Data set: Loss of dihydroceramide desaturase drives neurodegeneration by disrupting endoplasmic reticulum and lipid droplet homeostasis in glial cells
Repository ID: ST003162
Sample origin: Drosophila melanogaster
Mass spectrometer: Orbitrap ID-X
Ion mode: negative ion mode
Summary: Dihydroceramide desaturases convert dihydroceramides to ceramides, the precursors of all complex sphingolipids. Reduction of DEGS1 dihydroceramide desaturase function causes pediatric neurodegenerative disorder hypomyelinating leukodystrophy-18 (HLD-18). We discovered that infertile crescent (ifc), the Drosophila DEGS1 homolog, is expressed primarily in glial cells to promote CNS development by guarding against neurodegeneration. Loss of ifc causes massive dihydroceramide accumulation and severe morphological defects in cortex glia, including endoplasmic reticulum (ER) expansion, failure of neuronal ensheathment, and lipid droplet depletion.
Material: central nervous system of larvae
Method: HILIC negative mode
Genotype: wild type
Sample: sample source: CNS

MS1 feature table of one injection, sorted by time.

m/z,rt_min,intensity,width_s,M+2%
214.833,6.28,5.9e3,9,-
232.925,6.28,5.7e3,12,-
488.163,6.28,5.5e3,9,-
102.020,6.28,5.5e3,14,-
156.946,6.28,4.8e3,25,-
171.103,6.28,4.7e3,38,-
212.835,6.28,4.7e3,12,-
161.045,6.28,4.6e3,9,-
98.967,6.28,4.4e3,7,-
77.014,6.28,4.3e3,12,-
269.212,6.28,4.0e3,20,-
439.086,6.28,4.0e3,12,-
142.041,6.28,3.9e3,35,-
158.036,6.28,3.7e3,7,-
123.900,6.28,3.6e3,119,-
74.991,6.28,3.6e3,9,-
497.164,6.28,3.3e3,9,-
184.051,6.28,3.3e3,14,-
122.036,6.28,3.1e3,13,-
156.066,6.28,3.0e3,29,-
72.993,6.28,2.9e3,12,-
194.905,6.28,2.9e3,9,-
185.082,6.28,2.9e3,11,-
130.039,6.28,2.7e3,16,-
277.129,6.28,2.7e3,25,-
68.996,6.28,2.7e3,11,-
170.036,6.28,2.7e3,20,-
191.056,6.28,2.7e3,18,-
163.976,6.28,2.6e3,20,-
160.015,6.28,2.6e3,35,-
107.050,6.28,2.6e3,57,-
157.087,6.28,2.6e3,20,-
137.940,6.28,2.5e3,24,-
156.041,6.28,2.5e3,18,-
162.056,6.28,2.4e3,16,-
182.036,6.28,2.2e3,27,-
96.960,6.28,2.1e3,29,-
140.025,6.28,2.0e3,31,-
134.061,6.28,1.9e3,46,-
145.041,6.28,1.9e3,39,-
254.221,6.28,1.8e3,20,-
126.031,6.28,1.8e3,27,-
133.052,6.28,1.8e3,14,-
285.271,6.28,1.7e3,24,-
377.086,6.31,2.0e4,11,34
89.024,6.31,1.9e4,7,-
76.970,6.31,1.9e4,51,-
85.277,6.31,1.5e4,9,-
483.148,6.31,1.5e4,11,-
173.494,6.31,1.5e4,14,-
141.021,6.31,1.4e4,36,-
705.208,6.31,1.3e4,9,-
293.176,6.31,1.3e4,14,-
114.936,6.31,1.3e4,14,-
75.915,6.31,1.0e4,7,-
401.130,6.31,1.0e4,9,-
157.123,6.31,9.7e3,12,-
283.259,6.31,9.2e3,11,-
75.914,6.31,9.2e3,7,-
105.936,6.31,8.3e3,54,-
719.202,6.31,7.7e3,9,-
75.009,6.31,6.9e3,16,-
174.957,6.31,6.6e3,33,-
343.020,6.31,6.5e3,12,-
325.184,6.31,6.5e3,7,-
552.198,6.31,6.0e3,7,-
199.170,6.31,6.0e3,7,-
279.233,6.31,6.0e3,14,-
135.945,6.31,5.7e3,16,-
465.137,6.31,5.5e3,7,-
139.051,6.31,5.4e3,18,-
155.065,6.31,5.4e3,11,-
109.041,6.31,5.2e3,22,-
746.221,6.31,5.2e3,9,-
146.025,6.31,5.1e3,9,-
115.051,6.31,4.8e3,25,-
245.093,6.31,4.8e3,9,-
367.105,6.31,4.7e3,9,-
838.298,6.31,4.6e3,7,-
156.056,6.31,4.3e3,7,-
78.959,6.31,4.3e3,12,-
136.040,6.31,4.3e3,18,-
141.030,6.31,4.2e3,23,-
144.057,6.31,4.0e3,31,-
241.217,6.31,4.0e3,11,-
441.136,6.31,3.9e3,9,-
123.056,6.31,3.8e3,20,-
108.020,6.31,3.8e3,18,-
174.986,6.31,3.7e3,9,-
84.009,6.31,3.7e3,7,-
85.004,6.31,3.6e3,9,-
145.050,6.31,3.6e3,12,-
327.309,6.31,3.5e3,12,-
86.025,6.31,3.5e3,29,-
295.807,6.31,3.5e3,12,-
110.036,6.31,3.5e3,16,-
127.897,6.31,3.4e3,26,-
132.929,6.31,3.3e3,9,-
127.015,6.31,3.3e3,37,-
173.046,6.31,3.3e3,12,-
165.030,6.31,3.3e3,27,-
187.097,6.31,3.2e3,25,-
153.030,6.31,3.2e3,27,-
159.066,6.31,3.2e3,16,-
238.108,6.31,3.1e3,12,-
162.067,6.31,3.1e3,20,-
143.025,6.31,3.0e3,12,-
239.140,6.31,3.0e3,14,-
113.024,6.31,2.9e3,14,-
168.020,6.31,2.9e3,12,-
114.055,6.31,2.8e3,16,-
132.057,6.31,2.7e3,37,-
112.004,6.31,2.7e3,11,-
165.067,6.31,2.7e3,18,-
124.051,6.31,2.5e3,11,-
69.009,6.31,2.5e3,11,-
71.013,6.31,2.5e3,9,-
221.800,6.31,2.3e3,16,-
135.056,6.31,2.3e3,11,-
237.091,6.31,2.2e3,14,-
154.087,6.31,2.2e3,33,-
248.080,6.31,2.1e3,14,-
211.047,6.31,2.1e3,16,-
147.019,6.31,2.1e3,18,-
101.036,6.31,2.1e3,18,-
202.079,6.31,2.0e3,9,-
205.160,6.31,2.0e3,20,-
147.067,6.31,1.9e3,22,-
135.020,6.31,1.9e3,27,-
174.067,6.31,1.9e3,23,-
517.074,6.31,1.8e3,11,-
117.046,6.31,1.8e3,20,-
96.977,6.34,1.0e4,47,-
100.986,6.34,8.8e3,25,-
142.051,6.34,7.4e3,12,-
121.029,6.34,7.1e3,57,-
162.031,6.34,5.8e3,33,-
459.045,6.34,5.4e3,9,-
120.057,6.34,4.8e3,16,-
297.244,6.34,4.6e3,12,-
81.046,6.34,4.3e3,34,-
144.020,6.34,3.9e3,27,-
591.100,6.34,3.8e3,7,-
259.119,6.34,3.5e3,12,-
269.249,6.34,3.4e3,16,-
96.976,6.34,3.3e3,14,-
115.040,6.34,3.3e3,48,-
73.029,6.34,3.1e3,26,-
160.025,6.34,3.0e3,14,-
99.926,6.34,2.9e3,24,-
179.054,6.34,2.8e3,12,-
67.030,6.34,2.7e3,20,-
150.056,6.34,2.6e3,53,-
118.049,6.34,2.6e3,16,-
164.046,6.34,2.6e3,112,-
173.082,6.34,2.4e3,16,-
138.019,6.34,2.3e3,14,-
115.076,6.34,2.3e3,22,-
150.989,6.34,2.1e3,16,-
134.036,6.34,2.0e3,16,-
185.154,6.34,2.0e3,23,-
99.009,6.34,1.9e3,35,-
272.064,6.34,1.9e3,20,-
157.050,6.34,1.8e3,22,-
207.042,6.34,1.7e3,16,-
98.025,6.37,2.1e4,22,-
88.040,6.37,1.3e4,12,-
154.947,6.37,5.8e3,38,-
85.029,6.37,5.3e3,16,-
125.035,6.37,4.6e3,18,-
158.036,6.37,3.6e3,24,-
103.015,6.37,3.4e3,29,-
94.030,6.37,2.9e3,16,-
196.867,6.37,2.2e3,22,-
171.031,6.37,2.0e3,16,-
297.153,6.37,1.8e3,29,-
118.030,6.37,1.8e3,27,-
178.051,6.40,2.1e4,20,-
487.131,6.40,1.3e4,7,-
134.047,6.40,1.1e4,28,-
244.059,6.40,9.5e3,17,-
105.936,6.40,6.8e3,9,-
167.057,6.40,3.5e3,44,-
100.040,6.40,3.3e3,33,-
93.035,6.40,3.3e3,26,-
154.942,6.40,3.2e3,33,-
167.036,6.40,2.9e3,25,-
85.004,6.40,2.7e3,17,-
158.047,6.40,2.6e3,33,-
123.020,6.40,2.6e3,20,-
112.004,6.40,2.5e3,7,-
74.024,6.43,1.2e4,15,-
511.107,6.43,9.3e3,7,-
80.965,6.43,9.2e3,13,-
251.004,6.43,8.8e3,11,-
78.959,6.43,6.9e3,9,-
300.049,6.43,3.5e3,9,-
323.029,6.43,3.2e3,9,-
81.046,6.43,2.7e3,11,-
103.040,6.46,1.3e4,13,-
